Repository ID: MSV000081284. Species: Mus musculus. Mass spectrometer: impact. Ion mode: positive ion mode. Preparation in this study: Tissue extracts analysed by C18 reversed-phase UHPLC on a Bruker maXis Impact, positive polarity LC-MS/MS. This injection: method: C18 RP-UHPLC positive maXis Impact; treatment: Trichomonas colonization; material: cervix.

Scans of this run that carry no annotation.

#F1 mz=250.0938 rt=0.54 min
240.050 | 5 / 236.949 | 6 / 234.953 | 46 / 230.934 | 7 / 200.946 | 14 / 198.934 | 9 / 196.064 | 10 / 137.046 | 6 / 136.062 | 100 / 110.071 | 8

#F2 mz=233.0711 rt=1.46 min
230.933 | 63 / 216.940 | 100 / 212.921 | 43 / 204.951 | 49 / 198.929 | 100 / 194.954 | 54 / 176.940 | 60 / 158.933 | 53 / 84.959 | 65

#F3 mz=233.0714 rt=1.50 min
230.932 | 28 / 216.941 | 100 / 212.916 | 41 / 198.930 | 91 / 176.939 | 37 / 158.927 | 28 / 84.957 | 44

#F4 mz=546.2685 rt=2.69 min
546.266 | 9 / 537.265 | 10 / 532.245 | 8 / 423.238 | 19 / 288.146 | 21 / 284.124 | 22 / 255.147 | 16 / 235.121 | 36 / 169.098 | 17 / 156.078 | 100 / 141.103 | 16 / 120.081 | 11 / 111.074 | 11 / 110.072 | 82

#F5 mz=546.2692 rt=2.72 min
546.269 | 14 / 537.266 | 11 / 403.196 | 8 / 288.140 | 12 / 284.124 | 20 / 255.148 | 16 / 235.119 | 31 / 169.097 | 15 / 157.081 | 12 / 156.078 | 100 / 141.103 | 11 / 129.101 | 10 / 120.080 | 11 / 110.072 | 82

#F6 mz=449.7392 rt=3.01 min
446.263 | 14 / 349.207 | 4 / 282.147 | 4 / 248.161 | 10 / 219.114 | 5 / 207.115 | 6 / 191.119 | 10 / 181.098 | 6 / 171.115 | 8 / 147.114 | 9 / 130.086 | 4 / 129.102 | 9 / 121.085 | 8 / 120.081 | 100

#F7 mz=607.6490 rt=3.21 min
589.343 | 10 / 265.126 | 30 / 238.134 | 15 / 237.131 | 100 / 235.126 | 25 / 192.107 | 10 / 166.068 | 10 / 148.066 | 10 / 147.118 | 10 / 136.080 | 22 / 129.107 | 15 / 120.084 | 25 / 110.075 | 35 / 101.073 | 10

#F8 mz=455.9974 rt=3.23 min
285.148 | 14 / 257.151 | 19 / 237.135 | 38 / 235.130 | 31 / 207.134 | 18 / 166.069 | 16 / 137.085 | 12 / 136.082 | 98 / 130.093 | 14 / 129.108 | 18 / 120.086 | 56 / 110.077 | 100 / 84.084 | 19 / 84.048 | 14

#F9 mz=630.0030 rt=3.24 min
568.815 | 14 / 568.314 | 15 / 261.156 | 22 / 160.104 | 15 / 159.100 | 100 / 148.068 | 44 / 143.088 | 12 / 136.083 | 13 / 130.057 | 12 / 129.109 | 28 / 110.077 | 19 / 102.059 | 25 / 86.101 | 36 / 84.048 | 16

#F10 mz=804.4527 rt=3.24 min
804.454 | 88 / 746.419 | 11 / 745.417 | 25 / 488.303 | 15 / 244.145 | 11 / 213.170 | 42 / 186.133 | 11 / 185.173 | 100 / 175.127 | 12 / 159.100 | 14 / 129.109 | 57 / 86.101 | 39 / 84.085 | 9 / 72.085 | 17

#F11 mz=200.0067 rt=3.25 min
200.010 | 3 / 196.999 | 3 / 195.000 | 35 / 192.995 | 2 / 178.985 | 3 / 177.990 | 4 / 176.989 | 100 / 174.991 | 32 / 168.974 | 3 / 158.979 | 35 / 156.981 | 8 / 140.967 | 15 / 138.970 | 3 / 122.954 | 3

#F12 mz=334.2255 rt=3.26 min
312.944 | 5 / 308.920 | 4 / 276.920 | 3 / 249.171 | 8 / 209.136 | 5 / 202.116 | 3 / 165.119 | 9 / 164.114 | 100 / 145.056 | 3 / 136.119 | 3 / 124.081 | 73 / 98.064 | 19 / 96.083 | 3 / 86.063 | 10

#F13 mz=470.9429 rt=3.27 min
469.292 | 36 / 468.283 | 100 / 384.231 | 7 / 383.228 | 37 / 382.222 | 14 / 237.143 | 9 / 189.134 | 5 / 132.106 | 6 / 129.108 | 15 / 120.085 | 7 / 110.075 | 9 / 86.100 | 7 / 84.084 | 7 / 70.069 | 5

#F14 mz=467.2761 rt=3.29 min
467.277 | 100 / 384.230 | 3 / 383.223 | 11 / 382.222 | 45 / 370.898 | 2 / 297.168 | 3 / 231.126 | 1 / 190.130 | 3 / 136.077 | 1 / 129.105 | 3 / 120.082 | 2 / 110.075 | 4 / 86.100 | 3 / 84.084 | 2

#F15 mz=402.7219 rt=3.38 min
402.722 | 100 / 360.193 | 11 / 317.670 | 4 / 245.124 | 4 / 202.101 | 7 / 129.105 | 4 / 120.081 | 10 / 110.072 | 11 / 86.098 | 9 / 72.082 | 5

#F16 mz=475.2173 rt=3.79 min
475.216 | 100 / 473.207 | 6 / 432.859 | 4 / 403.198 | 9 / 217.078 | 7 / 129.104 | 13 / 110.072 | 12 / 102.092 | 6

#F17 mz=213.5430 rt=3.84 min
212.036 | 67 / 198.020 | 41 / 194.024 | 21 / 180.010 | 30 / 172.085 | 22 / 170.055 | 68 / 161.049 | 17 / 156.013 | 29 / 142.985 | 27 / 140.018 | 15 / 110.061 | 19 / 108.045 | 100 / 92.050 | 60 / 84.959 | 39

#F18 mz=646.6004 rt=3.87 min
489.283 | 6 / 335.062 | 10 / 334.066 | 21 / 333.064 | 100 / 226.119 | 7 / 203.140 | 9 / 195.089 | 15 / 183.115 | 6 / 167.094 | 7 / 159.078 | 9 / 155.081 | 15 / 129.103 | 9 / 110.070 | 10 / 86.097 | 11

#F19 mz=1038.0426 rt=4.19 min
1038.043 | 26 / 937.484 | 15 / 893.973 | 18 / 893.464 | 16 / 837.413 | 15 / 629.367 | 36 / 628.366 | 100 / 470.261 | 16 / 426.232 | 16 / 403.254 | 18 / 357.177 | 21 / 339.205 | 30 / 226.119 | 42 / 155.080 | 18

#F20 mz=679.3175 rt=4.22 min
679.316 | 100 / 677.296 | 6 / 676.795 | 3 / 496.307 | 2 / 171.114 | 2 / 155.072 | 2 / 129.102 | 5 / 120.080 | 3 / 110.070 | 5 / 102.055 | 3 / 86.098 | 4 / 84.079 | 2 / 84.043 | 2 / 70.064 | 2

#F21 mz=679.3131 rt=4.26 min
679.316 | 100 / 677.297 | 10 / 676.799 | 5 / 626.337 | 4 / 244.089 | 4 / 225.105 | 4 / 217.090 | 4 / 155.073 | 5 / 129.102 | 8 / 120.083 | 8 / 110.071 | 8 / 86.097 | 11 / 84.082 | 7

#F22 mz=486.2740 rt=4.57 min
486.275 | 100 / 464.881 | 3 / 448.857 | 2 / 447.858 | 3 / 446.862 | 8 / 429.858 | 3 / 428.854 | 11 / 410.837 | 3 / 392.835 | 2 / 368.883 | 8 / 350.874 | 3 / 273.161 | 2 / 231.111 | 2 / 135.066 | 4

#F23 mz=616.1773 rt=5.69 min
616.178 | 100 / 614.182 | 6 / 559.168 | 2 / 558.169 | 11 / 558.017 | 1 / 557.164 | 27 / 556.171 | 1 / 555.168 | 2 / 540.008 | 2 / 498.151 | 1 / 477.981 | 1 / 455.990 | 1 / 437.190 | 1 / 393.971 | 1

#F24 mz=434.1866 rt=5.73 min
303.121 | 10 / 300.114 | 9 / 233.078 | 15 / 203.023 | 8 / 185.013 | 8 / 178.059 | 7 / 175.046 | 17 / 166.040 | 17 / 153.032 | 18 / 135.081 | 45 / 133.066 | 12 / 120.090 | 11 / 119.086 | 100 / 107.086 | 14

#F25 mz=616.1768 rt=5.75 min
616.177 | 100 / 614.181 | 8 / 559.170 | 2 / 558.167 | 11 / 557.164 | 28 / 556.174 | 1 / 555.168 | 2 / 543.153 | 1 / 498.151 | 1

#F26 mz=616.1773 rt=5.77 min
616.178 | 100 / 614.181 | 7 / 559.170 | 2 / 558.167 | 12 / 557.165 | 34 / 556.169 | 1 / 555.169 | 3 / 543.150 | 1 / 498.149 | 1

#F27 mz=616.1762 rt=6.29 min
616.177 | 100 / 614.177 | 7 / 573.151 | 3 / 572.149 | 2 / 559.172 | 2 / 558.168 | 14 / 558.018 | 4 / 557.163 | 29 / 555.167 | 3 / 540.004 | 7 / 477.992 | 5 / 475.994 | 2 / 455.985 | 2 / 393.970 | 2

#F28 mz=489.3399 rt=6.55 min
489.340 | 100 / 446.865 | 4 / 442.194 | 3 / 438.200 | 3 / 437.188 | 21 / 429.845 | 3 / 420.176 | 6 / 419.178 | 18 / 401.168 | 4 / 360.865 | 4 / 300.913 | 3

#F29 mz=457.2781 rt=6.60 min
457.277 | 100 / 184.079 | 4

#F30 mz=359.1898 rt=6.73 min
359.191 | 100 / 343.174 | 7 / 342.180 | 13 / 341.180 | 98 / 265.076 | 10 / 262.917 | 8 / 254.085 | 13 / 253.916 | 7 / 247.064 | 6 / 202.055 | 7 / 201.044 | 10 / 183.031 | 8 / 165.004 | 6 / 115.977 | 8

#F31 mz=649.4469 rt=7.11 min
649.450 | 100 / 647.195 | 3 / 509.383 | 2 / 463.308 | 2 / 185.075 | 2 / 184.074 | 20

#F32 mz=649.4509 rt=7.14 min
649.450 | 100 / 647.702 | 10 / 647.203 | 6 / 428.840 | 4 / 184.074 | 53

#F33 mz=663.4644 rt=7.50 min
663.465 | 100 / 283.265 | 2 / 253.652 | 2 / 184.074 | 14

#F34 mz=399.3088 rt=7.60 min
399.309 | 100 / 357.233 | 4 / 355.217 | 4 / 343.200 | 3 / 339.221 | 10 / 338.208 | 4 / 337.207 | 17 / 331.217 | 7 / 313.212 | 3 / 216.982 | 2 / 184.076 | 3 / 163.019 | 5 / 125.003 | 3 / 86.097 | 2

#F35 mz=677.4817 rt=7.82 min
677.479 | 100 / 185.075 | 3 / 184.075 | 55 / 86.094 | 3

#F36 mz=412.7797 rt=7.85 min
380.267 | 11 / 371.270 | 26 / 367.197 | 24 / 365.236 | 11 / 355.215 | 14 / 338.208 | 14 / 337.206 | 100 / 331.216 | 12 / 319.195 | 14 / 216.980 | 19 / 198.967 | 14 / 184.074 | 18 / 163.016 | 20 / 125.002 | 13

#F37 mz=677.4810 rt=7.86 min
677.480 | 75 / 185.079 | 7 / 184.074 | 100

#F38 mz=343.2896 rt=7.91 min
264.272 | 61 / 229.075 | 52 / 223.067 | 48 / 184.075 | 100

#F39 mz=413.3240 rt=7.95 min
413.324 | 100 / 371.267 | 3 / 365.232 | 4 / 355.216 | 3 / 345.214 | 3 / 339.216 | 4 / 338.211 | 7 / 337.205 | 30 / 319.193 | 5 / 311.296 | 3 / 198.971 | 4 / 163.016 | 4 / 162.950 | 4 / 125.001 | 3

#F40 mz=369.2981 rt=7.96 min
369.299 | 100 / 362.263 | 10 / 264.269 | 18 / 258.039 | 7 / 216.978 | 14 / 198.968 | 17 / 180.957 | 11 / 172.953 | 7 / 162.947 | 8

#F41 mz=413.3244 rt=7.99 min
413.325 | 100 / 365.236 | 5 / 362.265 | 8 / 345.205 | 8 / 343.203 | 6 / 339.216 | 5 / 338.212 | 6 / 337.207 | 62 / 337.163 | 5 / 311.297 | 9 / 198.961 | 8 / 184.074 | 17 / 163.015 | 10 / 86.095 | 10

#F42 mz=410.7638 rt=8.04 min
362.262 | 7 / 359.250 | 7 / 355.218 | 12 / 339.220 | 12 / 338.208 | 17 / 337.205 | 100 / 319.197 | 12 / 264.268 | 7 / 216.982 | 12 / 184.075 | 19 / 180.958 | 11 / 163.016 | 22 / 124.999 | 8 / 86.096 | 12

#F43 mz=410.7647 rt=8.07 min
371.769 | 8 / 371.262 | 14 / 362.263 | 8 / 357.228 | 8 / 355.215 | 22 / 339.215 | 14 / 338.205 | 11 / 337.206 | 100 / 319.197 | 18 / 184.074 | 28 / 181.028 | 10 / 163.017 | 17 / 125.000 | 15 / 86.096 | 10

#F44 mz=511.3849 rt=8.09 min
509.584 | 47 / 508.581 | 100 / 380.774 | 5 / 380.272 | 18 / 372.274 | 5 / 371.771 | 20 / 371.265 | 68 / 362.763 | 7 / 362.262 | 25 / 264.269 | 12 / 258.041 | 7 / 240.032 | 10 / 184.074 | 13

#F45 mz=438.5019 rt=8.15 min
438.505 | 100 / 368.200 | 5 / 367.189 | 10 / 339.216 | 5 / 184.073 | 8 / 180.960 | 6 / 163.018 | 10 / 124.999 | 7

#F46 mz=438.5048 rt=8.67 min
438.504 | 100 / 367.196 | 8 / 240.108 | 5 / 163.016 | 7

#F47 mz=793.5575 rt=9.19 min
783.566 | 5 / 782.570 | 11 / 733.510 | 6 / 723.496 | 5 / 653.546 | 5 / 652.535 | 8 / 651.534 | 26 / 621.485 | 6 / 606.556 | 10 / 605.549 | 14 / 599.498 | 6 / 184.075 | 100 / 146.982 | 25 / 86.096 | 4

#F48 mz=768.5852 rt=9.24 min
768.592 | 11 / 766.573 | 15 / 756.552 | 7 / 723.498 | 6 / 710.518 | 8 / 709.515 | 14 / 708.497 | 7 / 707.497 | 13 / 628.538 | 8 / 627.537 | 12 / 599.506 | 5 / 561.525 | 5 / 184.074 | 100 / 146.982 | 32

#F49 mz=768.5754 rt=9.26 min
768.584 | 16 / 766.570 | 14 / 756.552 | 6 / 723.490 | 4 / 710.525 | 4 / 709.516 | 11 / 708.501 | 8 / 707.499 | 13 / 628.537 | 4 / 627.529 | 11 / 599.505 | 4 / 563.539 | 5 / 184.074 | 100 / 146.983 | 27

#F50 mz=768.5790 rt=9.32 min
768.588 | 18 / 766.576 | 11 / 756.551 | 12 / 710.517 | 8 / 709.513 | 15 / 708.502 | 8 / 707.497 | 12 / 627.535 | 11 / 599.498 | 6 / 563.543 | 8 / 185.076 | 6 / 184.074 | 100 / 146.983 | 36 / 86.097 | 6

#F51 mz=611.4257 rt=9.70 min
611.425 | 100 / 283.266 | 6

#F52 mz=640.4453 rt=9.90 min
640.448 | 100 / 638.756 | 5 / 638.614 | 4 / 311.294 | 5 / 283.263 | 16 / 255.232 | 4

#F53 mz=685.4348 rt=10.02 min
685.435 | 100 / 683.636 | 4 / 683.455 | 6 / 683.116 | 4 / 682.792 | 4 / 682.632 | 7 / 312.294 | 4 / 311.297 | 14 / 297.277 | 12 / 283.267 | 5 / 226.952 | 3

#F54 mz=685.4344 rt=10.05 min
685.434 | 100 / 683.774 | 1 / 683.641 | 2 / 683.452 | 5 / 683.126 | 6 / 682.798 | 6 / 682.637 | 3 / 312.295 | 2 / 311.292 | 7 / 298.278 | 2 / 297.279 | 9 / 283.261 | 3 / 90.978 | 1

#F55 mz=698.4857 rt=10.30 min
698.486 | 100 / 430.910 | 3 / 362.927 | 6 / 312.299 | 3 / 311.296 | 3 / 309.280 | 6 / 226.952 | 31 / 158.966 | 7 / 90.975 | 4

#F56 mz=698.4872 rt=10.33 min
698.487 | 100 / 362.936 | 4 / 226.953 | 41 / 158.965 | 9 / 90.977 | 4

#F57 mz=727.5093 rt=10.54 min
727.509 | 100 / 686.446 | 4 / 685.432 | 4 / 320.867 | 4 / 255.937 | 4 / 226.955 | 18 / 216.925 | 12 / 158.964 | 11

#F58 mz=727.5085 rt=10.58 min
727.510 | 100 / 685.434 | 6 / 265.966 | 6 / 226.950 | 13 / 216.924 | 12 / 158.968 | 6 / 129.987 | 5

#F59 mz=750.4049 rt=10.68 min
750.404 | 2 / 747.494 | 1 / 713.383 | 3 / 712.380 | 17 / 711.378 | 51 / 711.289 | 2 / 710.382 | 49 / 709.380 | 100 / 695.347 | 1 / 693.342 | 1 / 361.269 | 2 / 226.953 | 2 / 184.072 | 2 / 158.966 | 2

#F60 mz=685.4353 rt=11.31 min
685.435 | 100 / 226.952 | 1

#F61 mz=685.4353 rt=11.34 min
685.436 | 100

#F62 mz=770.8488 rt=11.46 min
498.901 | 3 / 430.914 | 10 / 362.925 | 18 / 294.938 | 8 / 265.964 | 7 / 227.958 | 8 / 226.952 | 100 / 158.964 | 20 / 90.975 | 4

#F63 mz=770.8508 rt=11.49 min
768.558 | 2 / 498.909 | 2 / 430.914 | 15 / 362.927 | 27 / 294.938 | 6 / 265.963 | 10 / 228.958 | 2 / 227.958 | 5 / 226.952 | 100 / 184.072 | 3 / 158.965 | 26 / 90.977 | 4

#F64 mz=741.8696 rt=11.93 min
599.511 | 7 / 469.919 | 8 / 430.915 | 5 / 401.937 | 8 / 362.927 | 6 / 333.951 | 11 / 265.964 | 100 / 226.952 | 79 / 197.977 | 10 / 158.966 | 29 / 129.989 | 25 / 90.977 | 9

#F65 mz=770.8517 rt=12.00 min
498.901 | 3 / 430.910 | 10 / 362.928 | 18 / 294.940 | 7 / 265.961 | 7 / 228.956 | 2 / 227.961 | 4 / 226.953 | 100 / 184.073 | 3 / 158.965 | 16 / 90.977 | 5

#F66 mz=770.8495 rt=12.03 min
627.525 | 2 / 566.889 | 2 / 430.914 | 11 / 362.927 | 25 / 294.941 | 5 / 265.964 | 7 / 228.956 | 2 / 227.954 | 4 / 226.952 | 100 / 226.909 | 2 / 184.074 | 3 / 158.965 | 19 / 129.986 | 2 / 90.976 | 5
